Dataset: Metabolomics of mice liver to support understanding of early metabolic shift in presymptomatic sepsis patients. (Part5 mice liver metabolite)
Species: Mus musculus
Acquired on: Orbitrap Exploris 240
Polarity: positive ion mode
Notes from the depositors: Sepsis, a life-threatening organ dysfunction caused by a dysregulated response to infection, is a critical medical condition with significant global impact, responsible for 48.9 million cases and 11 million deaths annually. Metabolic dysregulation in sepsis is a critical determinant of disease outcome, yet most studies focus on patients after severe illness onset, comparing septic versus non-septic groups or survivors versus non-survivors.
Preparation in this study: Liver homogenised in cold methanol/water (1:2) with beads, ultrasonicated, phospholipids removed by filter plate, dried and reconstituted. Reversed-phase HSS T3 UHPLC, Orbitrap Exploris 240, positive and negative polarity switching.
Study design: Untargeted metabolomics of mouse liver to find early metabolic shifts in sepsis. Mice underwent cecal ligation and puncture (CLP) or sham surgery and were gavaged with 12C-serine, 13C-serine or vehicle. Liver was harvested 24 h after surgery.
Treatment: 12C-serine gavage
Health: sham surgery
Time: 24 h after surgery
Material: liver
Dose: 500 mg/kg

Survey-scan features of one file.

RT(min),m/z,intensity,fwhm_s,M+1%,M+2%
6.98,346.234,6.1e5,3,-,-
6.98,639.847,5.5e5,3,-,-
6.98,933.643,4.0e5,3,-,-
6.98,415.292,3.6e5,5,-,-
6.98,771.408,3.1e5,3,-,-
6.98,933.171,2.7e5,5,-,-
6.98,842.441,2.6e5,7,116,-
6.99,311.143,1.0e6,3,-,-
6.99,933.465,7.1e5,4,-,-
6.99,401.262,6.7e5,3,-,-
6.99,933.287,6.6e5,3,-,-
6.99,497.790,6.1e5,3,-,-
6.99,197.117,5.6e5,3,-,-
6.99,767.550,4.5e5,3,-,-
6.99,350.208,4.5e5,3,-,-
6.99,237.110,3.7e5,3,-,-
6.99,632.336,3.7e5,3,-,-
6.99,215.128,3.1e5,3,-,-
6.99,759.165,1.7e5,5,-,-
6.99,741.412,1.6e5,6,-,-
7.00,709.018,1.4e6,3,-,-
7.00,901.747,1.3e6,3,-,-
7.00,320.207,1.3e6,3,-,-
7.00,827.268,1.2e6,3,-,-
7.00,709.089,1.1e6,3,-,-
7.00,618.888,1.0e6,3,61,-
7.00,902.292,9.7e5,3,-,-
7.00,767.705,9.4e5,2,-,-
7.00,901.657,8.9e5,3,-,-
7.00,557.283,8.1e5,3,55,-
7.00,763.787,8.0e5,3,-,-
7.00,831.262,6.8e5,3,-,-
7.00,366.237,6.4e5,3,-,-
7.00,828.684,6.3e5,3,-,-
7.00,828.763,5.7e5,3,-,-
7.00,764.941,5.6e5,3,-,-
7.00,826.521,5.4e5,3,-,-
7.00,828.516,5.4e5,3,-,-
7.00,765.247,5.3e5,2,-,-
7.00,828.601,5.2e5,3,140,-
7.00,763.022,5.0e5,3,-,-
7.00,831.428,4.9e5,5,-,-
7.00,765.172,4.8e5,3,-,-
7.00,828.850,3.8e5,3,-,-
7.00,765.324,3.7e5,3,-,-
7.00,632.083,3.1e5,3,-,-
7.00,767.243,3.0e5,3,-,-
7.00,710.373,3.0e5,4,-,-
7.00,710.518,2.8e5,3,-,-
7.00,580.343,2.2e5,3,-,-
7.00,826.437,2.2e5,3,-,-
7.01,763.710,1.3e6,3,-,-
7.01,417.250,1.2e6,3,-,-
7.01,772.457,1.2e6,3,56,-
7.01,708.732,1.1e6,3,-,-
7.01,709.161,1.0e6,4,-,-
7.01,423.275,7.5e5,3,-,-
7.01,772.206,7.1e5,3,146,-
7.01,704.406,6.3e5,3,49,-
7.01,299.110,6.2e5,3,-,-
7.01,831.176,5.1e5,3,103,-
7.01,767.393,4.9e5,3,-,-
7.01,902.474,4.3e5,3,-,-
7.01,904.109,3.8e5,3,-,-
7.01,661.749,3.6e5,3,-,-
7.01,907.103,3.6e5,3,-,-
7.01,903.923,3.2e5,3,-,-
7.01,790.218,3.1e5,3,-,-
7.01,788.929,2.6e5,3,-,-
7.01,213.160,2.4e5,7,-,-
7.01,760.396,1.9e5,7,-,-
7.01,167.091,1.3e5,6,-,-
7.02,783.434,1.5e6,3,141,-
7.02,626.949,1.2e6,3,-,-
7.02,570.847,8.5e5,2,-,-
7.02,227.212,7.7e5,3,-,-
7.02,802.810,4.3e5,3,-,-
7.02,789.428,4.2e5,7,-,-
7.02,627.751,4.2e5,3,-,-
7.02,677.873,3.5e5,3,-,-
7.02,789.181,3.3e5,2,-,-
7.02,522.626,3.1e5,3,-,-
7.02,625.857,3.1e5,3,-,-
7.02,753.079,2.3e5,5,107,-
7.02,675.713,2.2e5,3,-,-
7.02,317.125,2.1e5,5,-,-
7.02,830.433,1.8e5,5,-,-
7.03,627.551,1.1e6,3,-,-
7.03,522.792,6.2e5,3,55,-
7.03,762.415,5.9e5,2,108,-
7.03,747.622,5.2e5,3,-,-
7.03,630.555,4.8e5,4,-,-
7.03,735.826,3.7e5,3,-,-
7.03,735.970,3.3e5,5,-,-
7.03,780.429,3.3e5,9,-,-
7.03,797.163,2.8e5,3,-,-
7.03,828.470,2.7e5,4,-,-
7.03,212.176,2.5e5,3,-,-
7.04,630.153,1.4e6,3,-,-
7.04,629.752,1.0e6,3,-,-
7.04,630.354,9.1e5,3,-,-
7.04,509.074,9.1e5,3,-,-
7.04,786.938,8.8e5,4,48,-
7.04,445.288,8.6e5,3,41,-
7.04,299.140,8.3e5,3,-,-
7.04,509.274,7.3e5,3,-,-
7.04,641.586,4.9e5,3,-,-
7.04,486.771,4.2e5,3,-,-
7.04,641.335,3.9e5,3,-,-
7.04,509.475,3.9e5,3,-,-
7.06,593.087,8.9e5,3,-,-
7.06,203.121,7.7e5,3,-,-
7.06,592.837,6.2e5,3,86,-
7.06,525.129,3.2e5,3,-,-
7.06,213.110,2.9e5,3,-,-
7.06,441.308,2.3e5,3,-,-
7.06,733.685,2.2e5,4,-,-
7.06,158.117,2.2e5,3,-,-
7.06,141.091,2.1e5,13,-,-
7.07,467.302,7.3e5,3,44,-
7.07,707.889,3.6e5,3,-,-
7.07,582.335,3.4e5,3,-,-
7.07,676.880,3.3e5,5,-,-
7.07,325.222,3.2e5,5,-,-
7.07,116.986,1.6e5,70,-,-
7.08,311.142,1.5e6,3,-,-
7.08,398.209,7.4e5,4,-,-
7.08,867.263,4.3e5,3,-,-
7.08,707.638,3.8e5,3,110,-
7.08,867.862,3.4e5,3,-,-
7.08,378.239,1.9e5,3,-,-
7.09,840.245,1.4e6,3,70,-
7.09,506.830,1.1e6,3,-,-
7.09,769.152,1.1e6,3,-,-
7.09,658.792,1.0e6,3,-,-
7.09,672.399,9.8e5,3,-,-
7.09,770.700,9.4e5,3,-,-
7.09,672.598,9.0e5,3,-,-
7.09,769.335,8.7e5,3,-,-
7.09,839.996,8.4e5,3,148,-
7.09,706.308,8.2e5,3,-,-
7.09,845.964,7.7e5,3,-,-
7.09,769.061,7.6e5,4,-,-
7.09,706.393,7.5e5,4,-,-
7.09,672.799,7.3e5,3,-,-
7.09,770.789,6.5e5,3,-,-
7.09,489.315,6.5e5,3,45,-
7.09,756.421,6.3e5,3,-,-
7.09,867.463,5.7e5,3,-,-
7.09,672.197,5.6e5,3,-,-
7.09,846.265,4.8e5,3,-,-
7.09,449.276,4.5e5,4,-,-
7.09,705.224,4.2e5,3,-,-
7.09,770.882,4.1e5,3,-,-
7.09,828.232,3.6e5,3,-,-
7.09,815.970,3.3e5,3,-,-
7.09,939.963,3.1e5,3,-,-
7.09,835.968,2.9e5,3,-,-
7.09,836.968,2.7e5,3,-,-
7.09,722.896,2.6e5,4,122,-
7.09,548.828,2.4e5,3,-,-
7.09,471.258,2.1e5,3,-,-
7.09,775.331,1.9e5,3,-,-
7.10,770.426,1.5e6,3,-,-
7.10,770.609,1.4e6,3,-,-
7.10,770.336,1.3e6,3,-,-
7.10,870.468,1.3e6,3,-,-
7.10,870.267,1.2e6,3,-,-
7.10,616.388,1.2e6,3,113,-
7.10,770.517,1.1e6,4,-,-
7.10,870.066,1.1e6,3,36,-
7.10,847.470,1.1e6,2,-,-
7.10,870.668,9.3e5,3,-,-
7.10,846.066,8.6e5,3,-,-
7.10,847.369,8.0e5,3,-,-
7.10,769.243,7.7e5,3,67,-
7.10,846.167,7.6e5,3,67,-
7.10,847.569,6.1e5,3,-,-
7.10,769.427,5.7e5,6,-,-
7.10,769.517,5.7e5,3,-,-
7.10,706.225,5.4e5,3,-,-
7.10,823.935,5.1e5,3,66,-
7.10,870.865,4.7e5,3,-,-
7.10,847.267,4.7e5,3,-,-
7.10,769.607,4.4e5,3,-,-
7.10,823.685,4.3e5,3,157,-
7.10,725.222,4.2e5,3,150,-
7.10,847.667,4.1e5,3,-,-
7.10,725.721,3.8e5,3,-,-
7.10,771.947,3.7e5,3,-,-
7.10,88.076,3.6e5,120,-,-
7.10,812.945,3.5e5,4,-,-
7.10,823.435,3.1e5,3,-,-
7.10,846.367,3.0e5,3,-,-
7.10,723.150,2.9e5,3,-,-
7.10,698.411,2.8e5,3,-,-
7.10,771.059,2.6e5,4,-,-
7.10,165.091,1.7e5,4,-,-
7.11,511.328,9.3e5,3,-,-
7.11,88.021,7.1e5,3,-,-
7.11,845.866,6.7e5,3,-,-
7.11,708.933,5.0e5,3,-,-
7.11,825.213,3.9e5,3,-,-
7.11,719.053,3.8e5,5,128,-
7.11,884.119,3.7e5,3,-,-
7.11,832.983,3.5e5,3,-,-
7.11,760.612,3.4e5,3,-,-
7.11,883.923,3.1e5,3,-,-
7.11,86.096,3.1e5,6,-,-
7.11,227.128,2.0e5,7,-,-
7.12,753.412,1.3e6,3,88,-
7.12,566.299,8.1e5,3,-,-
7.12,698.909,5.8e5,4,82,-
7.12,729.935,5.7e5,3,-,-
7.12,736.935,4.7e5,3,-,-
7.12,832.818,3.3e5,3,-,-
7.12,749.097,2.5e5,3,-,-
7.12,101.060,1.8e5,13,-,-
7.13,758.275,1.4e6,4,72,-
7.13,719.929,1.3e6,3,95,-
7.13,615.511,1.2e6,3,-,-
7.13,717.427,1.2e6,4,41,-
7.13,729.601,1.2e6,3,-,-
7.13,861.513,1.1e6,3,-,-
7.13,615.224,1.0e6,3,-,-
7.13,729.434,1.0e6,3,92,-
7.13,720.431,9.1e5,3,-,-
7.13,860.710,8.4e5,4,74,-
7.13,533.341,7.7e5,3,50,-
7.13,617.513,7.5e5,3,-,-
7.13,615.654,7.5e5,3,-,-
7.13,719.764,7.3e5,3,-,-
7.13,909.526,7.1e5,3,-,-
7.13,909.928,6.4e5,3,-,-
7.13,909.728,6.1e5,3,-,-
7.13,757.943,5.8e5,3,-,-
7.13,871.902,5.5e5,3,-,-
7.13,617.226,5.4e5,3,-,-
7.13,875.115,5.2e5,3,-,-
7.13,863.915,5.0e5,3,-,-
7.13,875.519,4.8e5,3,-,-
7.13,871.760,4.8e5,3,-,-
7.13,872.189,4.7e5,3,-,-
7.13,650.094,4.7e5,3,-,-
7.13,910.129,4.4e5,3,-,-
7.13,729.266,4.2e5,3,-,-
7.13,770.117,3.9e5,5,-,-
7.13,863.716,2.0e5,3,-,-
7.14,219.138,7.2e5,3,-,-
7.14,724.398,5.8e5,3,-,-
7.14,229.143,5.4e5,3,-,-
7.14,335.134,4.9e5,3,-,-
7.14,770.282,4.7e5,3,-,-
7.14,796.789,3.5e5,4,-,-
7.14,846.462,3.2e5,6,-,-
7.15,229.227,1.0e6,3,-,-
7.15,844.207,8.3e5,3,-,-
7.15,150.969,6.5e5,160,-,-
7.15,764.857,6.0e5,3,-,-
7.15,752.186,5.5e5,3,63,-
7.15,724.256,4.8e5,3,-,-
7.15,688.271,3.8e5,3,-,-
7.15,863.982,3.7e5,3,-,-
7.15,888.203,3.5e5,3,-,-
7.15,688.172,3.4e5,3,-,-
7.15,113.060,3.0e5,107,-,-
7.15,752.299,2.9e5,3,-,-
7.15,888.348,2.5e5,5,-,-
7.15,764.404,2.2e5,5,-,-
7.17,675.467,1.5e6,3,-,-
7.17,675.667,1.2e6,3,-,-
7.17,750.740,1.2e6,3,-,-
7.17,675.366,1.2e6,3,45,-
7.17,675.267,9.2e5,3,75,-
7.17,688.472,8.1e5,3,-,-
7.17,844.329,7.9e5,3,-,-
7.17,750.184,7.3e5,5,-,-
7.17,645.150,7.1e5,3,-,-
7.17,844.081,6.2e5,3,-,-
7.17,843.956,5.9e5,3,108,-
7.17,74.096,5.9e5,106,-,-
7.17,577.368,5.7e5,3,-,-
7.17,146.118,5.6e5,7,-,-
7.17,688.371,5.3e5,3,-,-
7.17,332.197,5.2e5,3,-,-
7.17,805.935,5.2e5,3,149,-
7.17,764.634,5.0e5,3,97,-
7.17,702.381,4.9e5,4,-,-
7.17,676.969,4.6e5,4,-,-
7.17,645.350,4.3e5,3,-,-
7.17,752.737,4.1e5,4,-,-
7.17,107.085,3.8e5,6,-,-
7.17,676.869,3.7e5,3,-,-
7.17,815.457,3.1e5,5,-,-
7.17,169.122,3.0e5,11,-,-
7.17,844.581,3.0e5,3,-,-
7.17,675.968,2.8e5,3,-,-
7.17,698.144,2.4e5,4,-,-
7.17,753.071,2.3e5,3,-,-
7.17,762.392,2.0e5,3,-,-
7.18,716.721,1.4e6,3,-,-
7.18,716.610,1.0e6,4,90,-
7.18,806.186,9.7e5,3,-,-
7.18,806.312,8.9e5,3,-,-
7.18,865.808,8.3e5,3,-,-
7.18,750.853,8.3e5,3,-,-
7.18,645.049,8.1e5,3,-,-
7.18,764.744,7.2e5,3,-,-
7.18,717.055,7.0e5,3,-,-
7.18,378.239,7.0e5,3,-,-
7.18,824.444,6.7e5,3,54,-
7.18,806.058,6.4e5,3,85,-
7.18,645.250,6.2e5,3,-,-
7.18,227.175,6.0e5,3,-,-
7.18,749.778,5.9e5,3,-,-
7.18,783.120,5.3e5,4,-,-
7.18,866.143,5.0e5,3,-,-
7.18,716.382,4.0e5,5,-,-
7.18,752.847,3.3e5,3,103,-
7.18,223.130,3.3e5,4,-,-
7.18,777.417,3.0e5,10,-,-
7.18,782.454,3.0e5,4,-,-
7.18,781.434,2.2e5,5,-,-
7.18,164.984,1.8e5,28,-,-
7.18,970.334,1.7e5,3,-,-
7.18,88.968,1.6e5,75,-,-
7.19,811.802,1.4e6,3,-,-
7.19,685.969,1.3e6,3,-,-
7.19,733.063,1.2e6,3,68,-
7.19,732.951,1.2e6,3,67,-
7.19,959.952,1.2e6,3,-,-
7.19,695.544,9.8e5,3,-,-
7.19,659.856,9.4e5,3,-,-
7.19,685.253,8.9e5,3,-,-
7.19,958.950,8.6e5,3,-,-
7.19,716.498,8.6e5,3,170,-
7.19,695.831,8.0e5,3,-,-
7.19,973.559,7.9e5,3,-,-
7.19,782.787,7.7e5,3,-,-
7.19,973.760,7.4e5,3,-,-
7.19,659.756,7.3e5,3,-,-
7.19,824.569,7.2e5,3,-,-
7.19,811.133,7.0e5,2,-,-
7.19,782.620,6.9e5,4,108,-
7.19,659.956,6.8e5,3,-,-
7.19,733.506,6.1e5,3,-,-
7.19,973.962,5.7e5,3,-,-
7.19,808.613,5.4e5,3,-,-
7.19,686.112,5.3e5,3,-,-
7.19,973.358,5.3e5,3,-,-
7.19,824.694,5.3e5,3,-,-
7.19,599.381,5.2e5,3,-,-
7.19,939.141,4.6e5,3,-,-
7.19,803.459,4.4e5,3,-,-
7.19,808.779,4.3e5,4,-,-
7.19,659.656,3.9e5,3,-,-
7.19,695.974,3.6e5,3,-,-
7.19,702.271,3.4e5,3,166,-
7.19,697.895,2.7e5,3,-,-
7.19,963.949,2.0e5,3,-,-
7.19,72.081,1.5e5,5,-,-
7.20,696.390,1.3e6,3,73,-
7.20,672.384,1.2e6,3,-,-
7.20,840.479,1.1e6,3,-,-
7.20,840.227,1.0e6,3,61,-
7.20,672.584,9.7e5,3,-,-
7.20,672.785,8.0e5,3,-,-
7.20,698.412,8.0e5,3,136,-
7.20,756.418,5.9e5,3,109,-
7.20,710.987,5.9e5,3,-,-
7.20,672.183,5.8e5,3,-,-
7.20,842.970,5.3e5,3,-,-
7.20,711.188,5.2e5,2,-,-
7.20,921.501,5.2e5,3,-,-
7.20,711.089,5.1e5,3,-,-
7.20,921.645,4.6e5,3,-,-
7.20,789.874,4.4e5,5,-,-
7.20,802.130,4.0e5,5,-,-
7.20,824.820,4.0e5,3,-,-
7.20,806.689,3.5e5,5,-,-
7.20,790.100,3.4e5,3,124,-
7.20,921.358,3.1e5,3,-,-
7.20,840.980,3.0e5,3,-,-
7.20,84.960,2.2e5,102,-,-
7.20,130.159,1.5e5,12,-,-
7.21,588.831,1.2e6,3,72,-
7.21,686.591,9.6e5,3,-,-
7.21,857.986,9.3e5,4,57,-
7.21,858.237,8.7e5,3,-,-
7.21,686.792,7.3e5,3,-,-
7.21,686.992,7.2e5,3,-,-
7.21,686.391,6.1e5,5,-,-
7.21,857.734,4.5e5,3,-,-
7.21,273.167,3.9e5,4,-,-
7.21,572.494,2.9e5,3,-,-
7.21,117.091,2.6e5,5,-,-
7.21,163.977,2.5e5,150,-,-
7.21,207.099,2.0e5,3,-,-
7.22,830.450,7.8e5,2,-,-
7.22,756.627,4.3e5,7,-,-
